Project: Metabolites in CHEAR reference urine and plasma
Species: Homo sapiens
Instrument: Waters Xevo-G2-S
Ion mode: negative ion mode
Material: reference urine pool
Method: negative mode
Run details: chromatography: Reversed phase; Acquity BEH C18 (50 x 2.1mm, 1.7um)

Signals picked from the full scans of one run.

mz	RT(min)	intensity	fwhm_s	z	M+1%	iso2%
483.009	0.71	8.3e4	5	-	-	-
633.033	0.71	8.3e4	5	-	-	-
497.017	0.71	8.3e4	7	-	-	-
302.991	0.71	8.2e4	4	-	-	-
491.001	0.71	8.1e4	4	-	-	-
333.002	0.71	8.0e4	9	-	-	-
292.988	0.71	8.0e4	8	-	-	-
517.014	0.71	7.8e4	6	-	-	-
515.012	0.71	7.7e4	4	-	-	-
407.000	0.71	7.6e4	7	-	-	-
252.993	0.71	7.5e4	6	-	-	-
569.029	0.71	7.4e4	8	-	-	-
579.021	0.71	7.4e4	4	-	-	-
599.017	0.71	7.4e4	5	-	-	-
413.005	0.71	7.4e4	4	-	-	-
320.999	0.71	7.3e4	6	-	-	-
471.007	0.71	7.2e4	4	-	-	-
669.021	0.71	7.1e4	5	-	-	-
529.016	0.71	7.1e4	6	-	-	-
637.019	0.71	7.1e4	4	-	-	-
278.989	0.71	7.1e4	6	-	-	-
392.995	0.71	7.1e4	6	-	-	-
597.024	0.71	7.0e4	4	-	-	-
679.027	0.71	6.9e4	5	-	-	-
360.996	0.71	6.9e4	7	-	-	-
314.991	0.71	6.8e4	6	-	-	-
344.997	0.71	6.8e4	10	-	-	-
711.030	0.71	6.7e4	5	-	-	-
585.014	0.71	6.7e4	4	-	-	-
511.012	0.71	6.6e4	8	-	-	-
328.990	0.71	6.6e4	6	-	-	-
549.018	0.71	6.5e4	7	-	-	-
605.010	0.71	6.4e4	5	-	-	-
565.014	0.71	6.4e4	7	-	-	-
627.024	0.71	6.4e4	5	-	-	-
310.997	0.71	6.4e4	3	-	-	-
693.035	0.71	6.3e4	6	-	-	-
458.995	0.71	6.3e4	8	-	-	-
683.031	0.71	6.3e4	4	-	-	-
224.998	0.71	6.3e4	5	-	-	-
663.025	0.71	6.2e4	6	-	-	-
226.997	0.71	6.2e4	4	-	-	-
429.001	0.71	6.2e4	5	-	-	-
697.028	0.71	6.0e4	5	-	-	-
553.009	0.71	6.0e4	6	-	-	-
533.008	0.71	6.0e4	4	-	-	-
463.003	0.71	6.0e4	6	-	-	-
475.006	0.71	6.0e4	5	-	-	-
283.003	0.71	6.0e4	3	-	-	-
223.003	0.71	5.9e4	5	-	-	-
661.030	0.71	5.9e4	3	-	-	-
591.014	0.71	5.9e4	4	-	-	-
557.013	0.71	5.9e4	6	-	-	-
233.017	0.71	5.9e4	6	-	-	-
501.001	0.71	5.9e4	5	-	-	-
436.995	0.71	5.9e4	7	-	-	-
477.011	0.71	5.8e4	6	-	-	-
733.034	0.71	5.7e4	5	-	-	-
545.011	0.71	5.7e4	5	-	-	-
687.023	0.71	5.7e4	6	-	-	-
192.991	0.71	5.6e4	4	-	-	-
571.015	0.71	5.6e4	6	-	-	-
811.036	0.71	5.6e4	4	-	-	-
761.034	0.71	5.5e4	5	-	-	-
731.025	0.71	5.5e4	6	-	-	-
250.997	0.71	5.4e4	9	-	-	-
631.021	0.71	5.4e4	3	-	-	-
595.011	0.71	5.3e4	5	-	-	-
747.029	0.71	5.2e4	6	-	-	-
589.019	0.71	5.2e4	5	-	-	-
468.997	0.71	5.2e4	4	-	-	-
709.025	0.71	5.2e4	7	-	-	-
807.040	0.71	5.2e4	7	-	-	-
677.026	0.71	5.1e4	6	-	-	-
725.024	0.71	5.0e4	6	-	-	-
717.024	0.71	5.0e4	8	-	-	-
825.036	0.71	5.0e4	6	-	-	-
611.015	0.71	5.0e4	10	-	-	-
583.008	0.71	4.9e4	6	-	-	-
551.037	0.71	4.9e4	5	-	-	-
239.000	0.71	4.9e4	7	-	-	-
551.004	0.71	4.9e4	6	-	-	-
857.039	0.71	4.9e4	4	-	-	-
290.988	0.71	4.9e4	6	-	-	-
607.016	0.71	4.8e4	3	-	-	-
829.038	0.71	4.8e4	6	-	-	-
508.998	0.71	4.8e4	6	-	-	-
609.027	0.71	4.7e4	8	-	-	-
623.014	0.71	4.7e4	6	-	-	-
855.042	0.71	4.7e4	4	-	-	-
859.041	0.71	4.6e4	8	-	-	-
839.037	0.71	4.6e4	7	-	-	-
739.034	0.71	4.6e4	9	-	-	-
699.022	0.71	4.6e4	6	-	-	-
695.040	0.71	4.6e4	8	-	-	-
875.037	0.71	4.6e4	5	-	-	-
791.044	0.71	4.5e4	5	-	-	-
861.033	0.71	4.5e4	6	-	-	-
853.045	0.71	4.5e4	7	-	-	-
641.020	0.71	4.5e4	5	-	-	-
